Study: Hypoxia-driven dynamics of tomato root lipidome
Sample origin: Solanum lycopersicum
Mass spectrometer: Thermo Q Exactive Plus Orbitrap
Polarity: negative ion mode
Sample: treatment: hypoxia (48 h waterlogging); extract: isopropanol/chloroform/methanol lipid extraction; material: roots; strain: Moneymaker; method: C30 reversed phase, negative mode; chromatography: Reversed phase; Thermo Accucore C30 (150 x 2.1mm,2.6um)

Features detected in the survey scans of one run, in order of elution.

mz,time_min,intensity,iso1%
158.892,19.97,1.1e5,-
212.849,19.97,8.7e4,-
100.945,19.97,8.1e4,-
324.794,19.97,6.8e4,-
159.041,19.97,6.4e4,-
173.868,19.97,5.0e4,-
784.586,20.00,3.6e5,49
162.892,20.00,2.8e5,-
186.887,20.02,9.2e4,-
112.989,20.02,8.8e4,-
115.915,20.02,7.7e4,-
111.007,20.02,6.5e4,-
209.849,20.02,6.1e4,-
998.722,20.05,2.0e5,75
206.850,20.05,5.7e4,-
196.854,20.05,5.6e4,-
332.826,20.08,1.6e5,-
158.892,20.08,9.3e4,-
598.191,20.10,1.1e5,30
723.578,20.10,5.7e4,-
112.980,20.13,2.0e5,-
643.178,20.16,2.6e5,53
330.857,20.16,1.3e5,-
214.909,20.16,8.8e4,-
629.126,20.16,5.9e4,51
116.923,20.16,5.3e4,-
294.950,20.16,4.9e4,-
216.853,20.18,3.8e5,-
259.901,20.18,3.2e5,-
334.855,20.18,1.6e5,-
228.905,20.18,1.4e5,-
333.856,20.18,1.4e5,-
217.853,20.18,1.1e5,-
115.878,20.18,1.1e5,-
115.915,20.18,1.1e5,-
198.864,20.18,9.0e4,-
338.857,20.18,8.4e4,-
144.916,20.18,7.4e4,-
144.865,20.18,6.9e4,-
260.899,20.18,6.9e4,-
242.906,20.18,5.6e4,-
490.786,20.18,5.4e4,-
256.906,20.21,1.8e5,-
201.858,20.21,1.7e5,-
210.916,20.21,1.5e5,-
101.923,20.21,1.4e5,-
335.856,20.21,1.3e5,-
176.912,20.21,1.1e5,-
118.931,20.21,1.1e5,-
417.876,20.21,9.8e4,35
112.998,20.21,8.7e4,-
115.940,20.21,8.5e4,-
307.904,20.21,6.6e4,-
200.851,20.21,6.2e4,-
303.898,20.24,2.4e5,21
115.924,20.24,1.3e5,-
116.931,20.24,8.6e4,-
332.855,20.24,7.8e4,-
116.968,20.24,7.8e4,-
144.928,20.24,7.4e4,-
119.933,20.24,6.2e4,-
130.928,20.26,3.1e5,-
113.023,20.26,2.7e5,-
213.910,20.26,2.4e5,15
199.850,20.26,2.3e5,-
336.856,20.26,2.2e5,-
102.930,20.26,1.8e5,-
117.924,20.26,1.7e5,-
158.981,20.26,1.3e5,-
160.934,20.26,1.1e5,-
159.039,20.26,1.0e5,-
119.923,20.26,9.8e4,-
274.896,20.26,8.7e4,-
116.931,20.26,6.2e4,-
132.927,20.26,5.0e4,-
860.638,20.29,1.2e5,54
856.651,20.29,6.8e4,58
144.927,20.29,5.5e4,-
712.610,20.32,1.8e5,46
158.892,20.32,9.1e4,-
322.798,20.32,8.8e4,-
319.873,20.32,5.3e4,-
172.097,20.34,9.4e4,-
826.587,20.34,9.2e4,69
158.968,20.37,1.4e5,-
780.597,20.37,1.1e5,54
115.925,20.37,5.2e4,-
216.879,20.40,3.6e5,-
130.050,20.40,6.3e4,-
220.877,20.42,3.9e5,-
219.878,20.42,3.5e5,-
224.880,20.42,2.3e5,-
218.877,20.42,2.1e5,-
158.892,20.42,1.0e5,-
159.041,20.42,6.8e4,-
136.890,20.45,2.3e5,-
221.878,20.45,2.2e5,-
190.887,20.45,2.1e5,-
188.887,20.45,1.7e5,-
189.888,20.45,9.6e4,-
826.633,20.45,7.9e4,-
416.227,20.45,6.1e4,-
150.888,20.45,6.0e4,-
131.914,20.48,3.0e5,-
956.665,20.48,9.2e4,72
842.671,20.48,7.3e4,-
636.592,20.48,6.8e4,-
177.018,20.48,5.6e4,-
144.917,20.48,5.2e4,-
145.049,20.50,4.6e5,-
157.900,20.50,1.3e5,-
135.894,20.50,7.7e4,-
843.677,20.50,7.0e4,-
111.007,20.50,6.9e4,-
145.930,20.53,4.0e5,-
118.925,20.53,3.6e5,-
118.935,20.53,2.1e5,-
134.921,20.53,1.9e5,-
145.926,20.53,1.5e5,-
160.990,20.53,1.3e5,-
144.916,20.53,6.5e4,-
217.853,20.53,5.0e4,-
160.917,20.56,3.4e5,-
130.928,20.56,3.1e5,-
147.920,20.56,2.1e5,-
101.940,20.56,1.2e5,-
113.024,20.56,9.5e4,-
115.961,20.56,7.7e4,-
116.969,20.56,5.5e4,-
868.607,20.58,4.7e5,53
144.928,20.58,6.0e4,-
117.918,20.61,4.7e5,-
100.924,20.61,4.4e5,-
112.980,20.61,1.8e5,-
407.169,20.61,1.6e5,26
158.981,20.61,1.2e5,-
768.597,20.61,1.0e5,-
700.611,20.61,8.8e4,49
116.932,20.61,7.7e4,-
737.594,20.64,1.4e5,48
814.587,20.64,8.9e4,59
783.600,20.64,8.7e4,-
239.059,20.64,7.4e4,-
313.079,20.64,6.1e4,-
878.650,20.64,4.9e4,-
879.635,20.67,2.1e5,58
158.968,20.67,1.2e5,-
165.040,20.67,7.2e4,-
193.931,20.67,5.3e4,-
102.932,20.69,4.9e4,-
870.619,20.72,1.5e5,50
898.654,20.72,1.3e5,57
116.924,20.72,8.3e4,-
853.619,20.75,7.9e4,69
712.610,20.77,1.3e5,51
826.586,20.77,1.0e5,67
228.994,20.77,9.2e4,-
112.980,20.80,2.0e5,-
780.597,20.80,1.0e5,52
127.039,20.85,1.0e5,-
772.586,20.88,1.1e5,41
737.593,20.88,7.8e4,-
810.601,20.91,1.0e5,43
114.988,20.93,1.7e5,-
763.609,20.93,8.1e4,-
836.624,20.93,5.2e4,-
597.188,20.96,2.9e5,43
146.922,20.96,2.7e5,-
551.199,20.96,2.5e5,30
112.998,20.96,1.0e5,-
248.960,20.99,1.1e5,-
158.892,20.99,8.1e4,-
112.980,21.01,2.1e5,-
768.636,21.01,1.2e5,38
116.923,21.01,6.6e4,-
882.613,21.01,5.4e4,70
322.798,21.04,4.9e4,-
115.914,21.07,7.7e4,-
872.683,21.10,2.9e5,67
527.447,21.10,1.9e5,36
867.635,21.10,1.0e5,52
260.916,21.10,6.5e4,-
986.660,21.10,6.1e4,-
112.945,21.12,2.1e5,-
437.206,21.12,1.9e5,-
176.912,21.12,1.5e5,-
158.910,21.12,8.5e4,-
115.879,21.12,8.2e4,-
116.931,21.12,6.7e4,-
144.928,21.12,6.3e4,-
116.886,21.12,5.7e4,-
200.858,21.15,3.1e5,-
130.928,21.15,2.8e5,-
336.856,21.15,1.5e5,15
158.968,21.15,1.2e5,-
798.602,21.15,8.7e4,49
201.858,21.15,7.7e4,-
640.588,21.15,6.6e4,-
134.893,21.18,5.1e5,-
142.928,21.18,5.0e5,-
